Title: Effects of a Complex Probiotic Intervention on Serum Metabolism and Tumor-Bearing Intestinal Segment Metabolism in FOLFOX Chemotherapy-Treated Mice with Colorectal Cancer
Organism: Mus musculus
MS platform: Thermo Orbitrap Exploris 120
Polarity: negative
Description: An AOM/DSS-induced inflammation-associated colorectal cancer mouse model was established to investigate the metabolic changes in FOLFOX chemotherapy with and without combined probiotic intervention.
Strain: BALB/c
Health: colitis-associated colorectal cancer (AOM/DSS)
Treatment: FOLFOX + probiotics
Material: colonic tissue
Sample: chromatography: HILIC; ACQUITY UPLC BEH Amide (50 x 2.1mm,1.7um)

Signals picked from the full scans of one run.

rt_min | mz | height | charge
0.31 | 279.231 | 5.5e8 | 1
0.31 | 255.232 | 5.0e8 | 1
0.31 | 283.263 | 3.0e8 | 1
0.31 | 331.263 | 1.4e8 | 1
0.31 | 305.247 | 9.7e7 | 1
0.31 | 329.247 | 6.9e7 | 1
0.31 | 293.174 | 6.4e7 | 1
0.31 | 253.216 | 4.6e7 | 1
0.31 | 307.263 | 4.2e7 | 1
0.31 | 747.514 | 3.1e7 | 1
0.31 | 746.507 | 2.6e7 | -
0.31 | 309.278 | 2.5e7 | 1
0.31 | 563.502 | 2.1e7 | 1
0.31 | 561.486 | 2.0e7 | 1
0.31 | 585.486 | 2.0e7 | 1
0.31 | 537.486 | 1.7e7 | 1
0.31 | 301.216 | 1.5e7 | 1
0.31 | 583.470 | 1.5e7 | 1
0.31 | 277.216 | 1.5e7 | 1
0.31 | 609.485 | 1.3e7 | 1
0.31 | 535.471 | 1.3e7 | -
0.31 | 608.473 | 1.3e7 | -
0.31 | 187.050 | 1.2e7 | 1
0.31 | 559.471 | 1.2e7 | 1
0.31 | 565.517 | 1.1e7 | 1
0.31 | 587.501 | 1.0e7 | 1
0.31 | 269.247 | 9.9e6 | 1
0.31 | 611.500 | 8.5e6 | 1
0.31 | 159.056 | 7.7e6 | -
0.31 | 297.242 | 7.2e6 | -
0.31 | 539.502 | 6.7e6 | -
0.31 | 633.482 | 6.3e6 | -
0.31 | 241.216 | 5.8e6 | -
0.31 | 309.170 | 5.5e6 | -
0.31 | 762.504 | 5.2e6 | 1
0.31 | 347.258 | 4.6e6 | -
0.31 | 613.516 | 4.4e6 | 1
0.31 | 295.263 | 4.2e6 | 1
0.31 | 589.518 | 4.1e6 | 1
0.31 | 267.232 | 3.9e6 | -
0.31 | 337.310 | 3.8e6 | -
0.31 | 251.200 | 3.3e6 | -
0.31 | 764.517 | 3.1e6 | -
0.31 | 163.039 | 2.9e6 | -
0.31 | 325.216 | 2.5e6 | -
0.31 | 615.533 | 2.3e6 | -
0.31 | 660.502 | 2.1e6 | -
0.31 | 591.533 | 2.0e6 | -
0.31 | 197.154 | 2.0e6 | -
0.31 | 311.294 | 2.0e6 | -
0.31 | 356.170 | 1.9e6 | -
0.31 | 866.587 | 1.8e6 | -
0.31 | 171.138 | 1.8e6 | -
0.31 | 297.278 | 1.7e6 | -
0.31 | 250.046 | 1.6e6 | -
0.32 | 816.572 | 7.1e6 | 1
0.32 | 818.588 | 7.1e6 | 1
0.32 | 840.572 | 7.0e6 | 1
0.32 | 842.588 | 3.4e6 | -
0.32 | 844.602 | 3.1e6 | -
0.32 | 738.505 | 2.8e6 | -
0.33 | 821.570 | 1.8e6 | 1
0.34 | 174.055 | 6.6e6 | -
0.34 | 414.211 | 3.3e6 | -
0.34 | 507.273 | 1.9e6 | 1
0.34 | 363.250 | 1.7e6 | 1
0.34 | 485.273 | 1.6e6 | -
0.34 | 337.235 | 1.6e6 | 1
0.34 | 385.234 | 1.6e6 | -
0.35 | 254.980 | 1.3e7 | -
0.36 | 188.034 | 5.6e6 | 1
0.36 | 377.235 | 2.8e6 | 1
0.36 | 255.245 | 2.3e6 | -
0.36 | 375.219 | 2.1e6 | -
0.36 | 399.219 | 2.0e6 | -
0.36 | 146.965 | 1.6e6 | -
0.38 | 119.976 | 1.4e7 | 1
0.38 | 351.218 | 2.9e6 | -
0.38 | 476.276 | 2.3e6 | 1
0.38 | 116.928 | 1.8e6 | -
0.39 | 251.015 | 3.3e7 | 1
0.39 | 227.201 | 1.2e7 | -
0.39 | 492.258 | 1.1e7 | 1
0.39 | 516.258 | 1.1e7 | 1
0.39 | 223.996 | 6.7e6 | -
0.39 | 188.019 | 6.3e6 | 1
0.39 | 470.274 | 6.3e6 | 1
0.39 | 444.258 | 5.7e6 | 1
0.39 | 468.258 | 5.5e6 | 1
0.39 | 472.290 | 3.1e6 | -
0.39 | 373.258 | 2.6e6 | 1
0.39 | 223.169 | 2.0e6 | -
0.39 | 397.257 | 1.9e6 | 1
0.39 | 225.993 | 1.9e6 | -
0.39 | 399.273 | 1.9e6 | 1
0.39 | 520.289 | 1.7e6 | -
0.40 | 127.998 | 1.3e7 | 1
0.40 | 343.226 | 1.3e7 | 1
0.40 | 271.227 | 6.8e6 | 1
0.40 | 321.242 | 5.2e6 | -
